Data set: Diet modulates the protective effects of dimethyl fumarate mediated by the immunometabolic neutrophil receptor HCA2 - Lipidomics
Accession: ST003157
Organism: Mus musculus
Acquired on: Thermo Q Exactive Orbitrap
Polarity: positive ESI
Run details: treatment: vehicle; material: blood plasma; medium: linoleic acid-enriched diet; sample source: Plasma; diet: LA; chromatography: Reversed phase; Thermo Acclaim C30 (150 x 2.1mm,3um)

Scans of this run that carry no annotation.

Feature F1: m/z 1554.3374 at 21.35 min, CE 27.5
577.522=39.3
578.526=38.8
579.534=32.3
580.541=30.5
599.500=14.5
605.559=39.4
606.556=45.3
607.560=23.3
881.761=100.0
1056.662=14.7

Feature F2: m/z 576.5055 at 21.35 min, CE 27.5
57.070=36.0
67.054=36.3
81.070=63.8
83.086=66.2
91.949=100.0
91.955=71.5
95.086=62.1
97.101=51.0
121.102=41.1
175.789=33.2

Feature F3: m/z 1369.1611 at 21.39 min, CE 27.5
135.117=3.4
147.117=2.9
161.133=5.0
327.230=96.2
328.233=23.7
369.353=7.1
370.356=5.3
695.576=100.0
696.579=99.6
696.703=2.3

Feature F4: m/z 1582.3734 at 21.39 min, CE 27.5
577.521=7.0
599.501=10.1
605.552=11.2
627.532=12.8
628.538=6.5
653.557=6.2
883.776=25.7
884.779=27.3
909.791=89.3
910.795=100.0

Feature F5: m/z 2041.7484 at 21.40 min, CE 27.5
327.231=43.7
369.355=8.1
695.574=100.0
696.583=26.7
1164.939=10.1
1330.234=10.2
1342.915=8.6
1621.004=8.6
1774.254=9.4
1933.238=9.9

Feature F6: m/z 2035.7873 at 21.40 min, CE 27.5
147.117=13.8
150.504=9.3
160.596=11.9
181.855=12.7
198.645=12.3
213.841=14.7
290.296=16.0
302.736=15.6
369.352=100.0
477.597=18.4

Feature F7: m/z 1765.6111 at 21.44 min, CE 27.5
308.092=25.4
454.225=26.8
545.312=27.2
546.255=31.6
577.522=49.2
579.537=29.8
583.134=30.3
605.557=100.0
732.106=28.9
1224.538=33.9

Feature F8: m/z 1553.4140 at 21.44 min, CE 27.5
235.646=15.9
327.672=22.0
436.281=19.0
522.276=20.1
558.486=20.2
577.520=34.2
603.542=69.7
605.550=100.0
631.569=43.1
790.176=25.5

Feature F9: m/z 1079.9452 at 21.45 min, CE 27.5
86.097=7.8
91.949=3.3
91.954=5.5
124.984=3.0
125.000=4.0
184.074=100.0
505.028=3.0
587.171=3.1
710.970=2.9
819.561=3.0

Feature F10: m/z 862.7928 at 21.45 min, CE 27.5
69.070=40.6
81.070=44.9
91.949=100.0
95.086=33.6
109.102=36.9
235.952=28.7
483.828=31.4
577.519=55.1
697.057=30.3
809.945=28.7

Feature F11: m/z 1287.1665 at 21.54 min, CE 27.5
91.951=47.5
99.959=9.6
147.117=18.8
175.148=13.7
210.223=11.0
257.228=9.3
369.353=100.0
896.191=11.7

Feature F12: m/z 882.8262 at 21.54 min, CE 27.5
64.990=72.3
91.949=88.7
91.954=66.1
95.086=100.0
400.755=91.9
547.932=75.6
613.875=78.1
666.246=77.2
671.591=67.6

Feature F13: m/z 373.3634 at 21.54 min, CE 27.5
81.070=15.0
91.949=10.6
91.954=11.5
95.086=16.0
96.089=9.2
110.105=9.9
136.121=9.5
148.121=11.4
149.124=14.1
373.367=100.0

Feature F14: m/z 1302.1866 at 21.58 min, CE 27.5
91.952=100.0
96.913=28.2
132.170=26.3
147.118=31.1
311.704=33.7
347.192=29.2
369.352=77.0
421.347=29.7
544.314=35.7
628.002=29.2

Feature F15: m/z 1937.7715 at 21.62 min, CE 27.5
135.117=7.1
147.117=10.4
149.133=4.4
161.133=11.0
175.149=5.9
215.180=4.2
243.211=6.0
259.242=4.2
369.353=100.0
370.356=13.7

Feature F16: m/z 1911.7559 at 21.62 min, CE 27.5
135.117=6.3
147.117=10.1
149.133=4.0
161.133=11.2
175.149=5.4
203.180=3.7
233.227=3.8
243.211=6.3
369.353=100.0
370.356=15.3

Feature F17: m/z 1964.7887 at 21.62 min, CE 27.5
135.117=6.8
147.117=9.5
149.133=3.9
161.133=10.2
175.149=5.6
243.211=6.8
259.243=4.1
287.275=4.0
369.353=100.0
370.356=14.7

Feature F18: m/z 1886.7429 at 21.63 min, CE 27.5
135.117=7.9
147.117=9.0
149.133=4.1
161.133=10.1
175.149=5.7
189.164=4.0
243.211=6.1
287.274=4.1
369.353=100.0
370.356=15.9

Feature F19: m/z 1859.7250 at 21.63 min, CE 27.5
135.117=6.9
147.117=8.1
149.133=4.1
161.133=9.9
175.149=5.2
203.180=3.5
243.211=5.4
259.243=3.7
369.353=100.0
370.355=14.8

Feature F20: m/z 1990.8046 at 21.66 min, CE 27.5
147.117=11.1
161.133=12.2
175.149=6.2
189.164=4.5
215.180=4.0
243.211=6.5
259.243=4.4
287.274=3.8
369.353=100.0
370.356=15.1

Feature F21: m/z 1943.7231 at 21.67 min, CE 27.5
147.117=3.8
303.230=21.6
329.245=37.2
369.353=28.2
370.355=20.6
371.360=5.7
671.575=78.1
672.580=16.7
697.592=100.0
698.594=23.7

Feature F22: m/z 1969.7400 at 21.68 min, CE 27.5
147.117=5.1
303.229=21.3
329.246=35.8
369.353=25.7
370.355=16.9
371.361=7.9
671.576=60.9
672.579=13.8
697.591=100.0
698.596=27.6

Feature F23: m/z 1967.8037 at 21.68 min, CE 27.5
135.117=11.0
147.117=14.5
149.133=6.2
161.133=13.2
175.148=8.7
189.164=5.3
243.212=7.5
369.353=100.0
370.356=56.0
371.360=12.5

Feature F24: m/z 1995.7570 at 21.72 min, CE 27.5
303.230=23.6
329.246=43.3
369.350=22.8
370.356=13.6
671.576=51.3
672.585=12.4
697.592=100.0
698.597=21.1
1063.575=5.4
1748.941=5.7

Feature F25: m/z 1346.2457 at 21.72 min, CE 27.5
111.117=3.7
147.117=5.3
161.133=3.6
303.231=19.7
329.246=53.3
369.353=12.3
370.357=9.7
371.362=4.8
671.576=38.9
697.592=100.0

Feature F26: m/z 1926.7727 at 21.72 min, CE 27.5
135.117=6.8
147.117=9.1
161.133=10.3
175.149=5.5
215.180=5.1
233.227=4.4
369.353=100.0
369.398=6.0
370.355=12.8
1626.650=5.4

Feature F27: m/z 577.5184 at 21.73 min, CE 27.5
57.070=90.9
69.070=61.1
71.086=71.4
81.070=73.0
83.086=98.8
85.101=44.6
95.086=100.0
97.101=67.0
109.102=64.3
577.510=77.5

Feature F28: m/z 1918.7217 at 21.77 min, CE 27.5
303.229=37.0
369.352=47.3
370.358=26.4
408.664=15.3
671.577=100.0
672.583=37.1
697.596=42.2
698.597=28.4
778.659=18.2
1131.554=18.3

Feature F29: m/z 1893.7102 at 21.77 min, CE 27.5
138.195=22.5
204.448=30.1
308.348=31.0
369.354=44.5
671.581=100.0
1015.298=47.6
1556.331=50.6

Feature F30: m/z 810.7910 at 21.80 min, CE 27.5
57.070=93.1
71.086=100.0
85.101=71.9
91.954=81.3
184.074=68.0
379.233=44.0
430.045=41.5
445.525=42.1
474.277=46.3

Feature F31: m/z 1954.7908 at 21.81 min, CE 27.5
135.117=10.6
147.117=9.1
161.132=13.4
243.212=10.4
359.090=7.4
369.353=100.0
370.357=58.9
371.359=13.5
428.281=7.4
673.596=9.3

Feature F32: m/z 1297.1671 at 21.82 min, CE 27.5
91.953=100.0
112.868=14.3
235.058=17.3
281.834=15.4
369.352=62.8
370.355=33.6
375.357=16.8
752.936=21.6

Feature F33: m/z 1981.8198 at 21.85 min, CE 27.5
147.117=16.0
161.133=17.5
175.149=8.3
243.211=7.4
305.246=9.8
369.353=99.4
370.356=100.0
371.359=36.3
673.592=29.2
680.636=13.9

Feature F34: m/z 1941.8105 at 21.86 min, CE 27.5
147.116=11.5
161.133=14.2
175.148=8.3
179.301=7.1
211.521=7.8
263.610=7.5
322.142=8.4
369.352=100.0
829.595=11.4
1436.832=12.6

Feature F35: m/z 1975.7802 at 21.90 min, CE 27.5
147.117=7.4
161.133=6.7
175.148=4.2
305.246=37.6
306.250=4.1
369.353=52.7
370.356=23.9
371.360=12.5
673.591=100.0
674.595=21.5

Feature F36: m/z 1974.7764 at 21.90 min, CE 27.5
147.117=15.9
149.133=7.1
161.133=15.9
175.149=9.2
243.212=7.7
305.246=20.6
369.353=100.0
370.356=91.6
371.359=34.0
673.591=65.2

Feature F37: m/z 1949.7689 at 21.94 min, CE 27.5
147.117=4.7
161.133=4.1
305.246=37.3
306.250=3.1
369.353=25.3
370.356=15.5
371.359=7.2
647.575=4.1
673.591=100.0
674.595=23.6

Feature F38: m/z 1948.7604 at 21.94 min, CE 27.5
135.117=11.2
147.117=17.3
161.133=16.7
175.149=9.0
243.212=7.0
305.246=31.8
369.353=100.0
370.356=94.0
371.359=39.2
673.591=98.2

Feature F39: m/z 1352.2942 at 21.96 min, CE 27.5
95.868=16.3
123.117=18.8
369.353=100.0
590.207=19.5
699.603=22.8
706.760=21.0
963.161=21.0

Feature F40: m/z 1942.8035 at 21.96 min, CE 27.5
135.117=6.3
147.117=9.4
161.133=9.4
175.148=4.1
189.164=5.0
233.226=4.3
243.211=7.9
287.273=4.7
369.352=100.0
370.354=9.6

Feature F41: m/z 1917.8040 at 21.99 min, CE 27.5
135.117=6.8
147.117=9.9
149.133=4.0
161.133=10.8
175.149=5.4
203.180=3.9
243.211=5.8
259.243=4.0
369.353=100.0
370.356=15.3

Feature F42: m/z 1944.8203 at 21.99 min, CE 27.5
135.117=6.7
147.117=10.1
149.133=4.3
161.133=10.4
175.149=5.6
189.164=3.9
243.211=6.2
259.242=3.9
369.353=100.0
370.356=14.0

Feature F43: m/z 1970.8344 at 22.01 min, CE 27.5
147.117=11.1
149.133=3.7
161.133=11.3
175.149=6.2
189.165=3.8
243.211=5.9
257.227=4.0
259.243=4.0
369.353=100.0
370.356=14.4

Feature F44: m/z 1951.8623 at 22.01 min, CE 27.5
135.117=7.8
147.117=11.9
161.133=11.5
305.246=22.3
306.249=8.3
369.353=100.0
370.356=17.2
673.591=35.3
674.595=38.8
675.600=17.6

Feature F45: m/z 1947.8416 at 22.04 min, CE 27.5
135.117=11.7
147.117=15.3
149.133=6.6
161.133=12.9
175.149=9.7
203.180=5.9
243.211=8.0
369.353=100.0
370.356=62.1
371.361=15.2

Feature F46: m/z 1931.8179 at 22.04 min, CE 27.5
135.117=8.2
147.117=9.4
161.133=11.9
175.148=7.1
243.212=6.4
369.353=100.0
370.356=19.0
383.367=10.2
680.639=8.5
681.637=10.3

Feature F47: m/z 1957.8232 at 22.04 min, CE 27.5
147.117=15.1
305.245=28.1
312.290=26.5
369.352=100.0
370.357=15.9
383.369=17.6
673.589=57.7
674.589=38.7
680.636=68.4
681.638=34.1

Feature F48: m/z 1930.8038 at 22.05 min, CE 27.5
279.231=11.7
312.289=33.1
369.353=70.1
370.358=18.9
647.576=34.7
679.639=11.8
680.634=100.0
681.648=16.2
861.999=9.2
1007.059=8.9

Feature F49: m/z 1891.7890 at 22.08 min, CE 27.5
135.117=8.7
147.117=10.5
149.132=4.2
161.133=11.6
175.149=6.1
233.227=4.5
243.211=5.4
259.243=4.5
369.352=100.0
370.356=16.2

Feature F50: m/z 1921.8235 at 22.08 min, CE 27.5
135.117=9.6
147.117=10.8
149.133=6.6
161.133=11.0
175.149=7.3
243.212=6.1
369.353=100.0
370.356=48.9
371.363=14.0
673.599=5.7

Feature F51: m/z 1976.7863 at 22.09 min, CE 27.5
147.117=7.5
305.246=43.2
369.351=52.4
370.356=19.4
656.277=8.2
673.591=100.0
674.598=50.1
675.606=17.2
701.627=10.1
1969.355=9.6

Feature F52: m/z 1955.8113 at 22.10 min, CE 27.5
147.117=12.0
305.246=19.0
369.351=100.0
370.356=21.0
633.050=14.6
673.593=34.8
675.603=14.5
676.611=20.9
680.635=38.3
1844.633=14.8

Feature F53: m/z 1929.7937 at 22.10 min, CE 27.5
147.117=16.4
224.378=16.1
369.353=100.0
370.359=32.7
675.609=20.8
680.641=34.6
725.607=18.3
777.089=19.8
778.820=19.3
968.830=19.8

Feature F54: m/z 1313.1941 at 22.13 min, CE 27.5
91.948=79.5
91.955=100.0
247.189=17.3
302.283=19.4
305.246=57.7
309.182=17.2
369.353=38.1
662.598=20.8
673.588=57.6
674.592=71.1

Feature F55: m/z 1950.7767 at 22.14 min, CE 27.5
305.245=49.0
306.249=9.9
369.353=44.7
370.357=20.1
465.479=9.7
566.233=9.0
673.591=100.0
674.592=68.9
675.608=19.3
1116.834=12.5

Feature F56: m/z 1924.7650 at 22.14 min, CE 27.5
279.230=25.1
305.247=53.6
369.353=50.6
370.356=21.0
389.485=14.6
647.576=42.4
673.591=100.0
674.596=75.6
675.610=33.4
937.031=16.1

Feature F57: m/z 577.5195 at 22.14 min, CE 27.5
57.070=81.1
69.070=49.1
71.086=71.7
81.070=72.6
83.086=72.8
85.102=60.2
93.037=39.9
95.086=100.0
97.101=70.2
109.101=54.5

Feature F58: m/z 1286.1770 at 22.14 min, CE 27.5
91.952=100.0
140.147=27.8
175.147=29.8
259.846=30.9
369.346=38.5
518.839=35.6
528.764=31.1
661.590=53.7

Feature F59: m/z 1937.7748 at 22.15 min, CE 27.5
147.478=13.5
181.651=16.3
201.961=14.1
305.246=37.2
331.267=18.0
369.353=51.4
426.907=19.5
661.592=33.5
673.588=100.0
674.591=28.5

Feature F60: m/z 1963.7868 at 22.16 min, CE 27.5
149.132=14.5
161.404=15.1
171.330=14.6
305.243=25.1
305.349=21.6
369.353=48.3
673.585=100.0
674.595=32.9
723.314=25.3
1089.680=32.1
